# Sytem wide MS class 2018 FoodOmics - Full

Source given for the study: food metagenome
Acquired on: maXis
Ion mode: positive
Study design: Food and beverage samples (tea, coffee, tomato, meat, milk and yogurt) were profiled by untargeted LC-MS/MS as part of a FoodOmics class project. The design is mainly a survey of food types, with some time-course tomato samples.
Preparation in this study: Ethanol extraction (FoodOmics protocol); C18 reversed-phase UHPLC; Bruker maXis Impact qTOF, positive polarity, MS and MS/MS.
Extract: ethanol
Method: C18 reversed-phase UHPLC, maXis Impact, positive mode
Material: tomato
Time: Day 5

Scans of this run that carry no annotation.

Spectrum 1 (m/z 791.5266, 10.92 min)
148.9995; 3
216.9270; 3
295.9004; 2
317.8729; 2
337.2750; 2
507.2954; 2
511.2841; 9
512.2906; 2
513.2939; 2
535.2892; 13
536.2955; 4
615.4841; 3
616.5013; 2
789.5370; 5
791.5269; 100

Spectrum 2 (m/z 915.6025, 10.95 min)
148.9973; 6
619.4771; 3
659.3595; 5
745.4716; 11
746.4770; 8
915.6015; 100

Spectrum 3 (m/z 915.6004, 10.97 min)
216.9230; 4
659.3551; 10
660.3649; 5
745.4767; 12
746.4840; 6
915.6028; 100

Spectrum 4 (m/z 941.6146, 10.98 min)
216.9194; 2
226.9514; 2
659.3648; 2
941.6162; 100

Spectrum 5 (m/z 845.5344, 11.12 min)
216.9244; 3
497.3043; 8
498.3155; 3
521.3124; 7
537.3092; 4
777.5486; 100
778.5518; 53
779.5577; 16
800.5363; 5

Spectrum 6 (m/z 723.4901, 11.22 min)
148.9993; 100
158.9697; 26
167.0087; 14
216.9240; 36
317.8789; 17
575.5034; 20
597.4880; 82
598.4974; 42
721.4767; 46
723.4962; 64

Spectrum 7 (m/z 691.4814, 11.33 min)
148.9973; 71
167.0072; 3
216.9245; 8
226.9533; 4
284.1175; 4
295.9007; 4
317.8752; 6
368.9525; 3
565.4763; 5
566.4863; 4
583.4823; 11
584.4855; 4
691.4825; 100

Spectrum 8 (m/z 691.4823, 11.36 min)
148.9965; 100
158.9642; 10
167.0062; 9
216.9200; 9
226.9560; 5
284.1145; 7
317.8777; 17
583.4827; 16
691.4843; 95

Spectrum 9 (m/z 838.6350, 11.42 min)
216.9236; 7
226.9522; 7
317.8837; 5
767.4529; 13
768.4440; 6
769.4868; 6
838.6392; 100

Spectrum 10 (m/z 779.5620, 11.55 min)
184.0749; 6
216.9212; 5
226.9512; 3
313.2730; 2
497.3103; 16
498.3120; 4
523.3247; 10
524.3317; 4
613.4773; 3
614.4831; 3
639.4962; 2
640.4968; 5
777.4506; 2
779.5642; 100

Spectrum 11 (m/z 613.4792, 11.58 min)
216.9184; 5
613.4812; 100

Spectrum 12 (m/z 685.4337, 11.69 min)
195.9680; 5
216.9214; 10
226.9504; 6
317.8754; 9
436.9303; 4
685.4339; 100

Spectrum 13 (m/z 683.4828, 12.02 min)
216.9225; 5
615.4950; 100
616.4973; 47
617.4933; 6

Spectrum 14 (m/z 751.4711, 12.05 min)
148.9999; 5
226.9510; 4
560.5262; 5
615.4945; 100
616.5015; 39
617.5062; 11
749.5060; 5

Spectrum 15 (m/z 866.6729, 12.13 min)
158.9628; 5
226.9536; 8
862.7322; 8
863.5007; 11
863.7430; 7
864.4926; 8
866.6685; 100

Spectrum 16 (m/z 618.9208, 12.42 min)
216.9254; 16
331.9611; 16
353.9663; 15
393.9668; 30
475.9928; 31
477.9870; 40
539.9999; 100
558.0161; 31
602.0157; 17
615.5855; 37
616.5870; 33

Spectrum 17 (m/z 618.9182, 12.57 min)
226.9521; 13
415.9765; 18
455.9936; 27
475.9933; 27
477.9880; 29
540.0049; 100
558.0172; 38
615.5754; 31
616.5811; 28

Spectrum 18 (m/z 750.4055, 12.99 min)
148.9987; 15
158.9642; 4
226.9525; 4
467.2506; 5
621.4898; 13
622.4896; 5
625.5096; 5
709.3793; 100
710.3804; 45
711.3787; 43
712.3772; 20
747.4919; 21
748.4915; 15

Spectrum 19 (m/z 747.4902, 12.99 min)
148.9971; 5
220.9533; 4
317.8782; 4
599.5088; 3
600.4998; 3
601.5049; 3
621.4951; 9
709.3796; 100
710.3857; 30
711.3758; 27
712.3823; 3
744.1598; 4
744.8354; 6
745.1715; 5
745.4732; 16
747.4907; 19

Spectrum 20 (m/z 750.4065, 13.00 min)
148.9979; 14
216.9216; 3
504.9229; 2
599.4985; 4
621.4932; 12
622.4837; 3
623.5045; 2
625.5151; 2
693.3408; 3
709.3794; 100
710.3804; 54
711.3776; 47
712.3873; 11
713.3795; 4
747.4866; 18
748.4914; 13

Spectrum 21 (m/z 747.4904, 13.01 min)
148.9991; 15
216.9167; 3
226.9525; 3
317.8795; 6
467.2483; 3
494.8947; 3
599.5039; 3
621.4799; 10
622.4933; 4
693.3466; 3
709.3804; 100
710.3837; 35
711.3754; 24
712.3588; 3
744.1553; 3
744.8506; 3
745.4769; 14
747.4943; 15

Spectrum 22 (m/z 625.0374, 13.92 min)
393.9702; 3
475.9942; 2
477.9901; 4
540.0056; 11
558.0162; 4
622.0291; 100
623.0317; 18

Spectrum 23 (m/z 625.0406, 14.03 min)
393.9719; 3
413.9760; 2
455.9864; 3
475.9936; 3
477.9887; 5
540.0051; 12
558.0159; 5
622.0285; 100
623.0319; 18
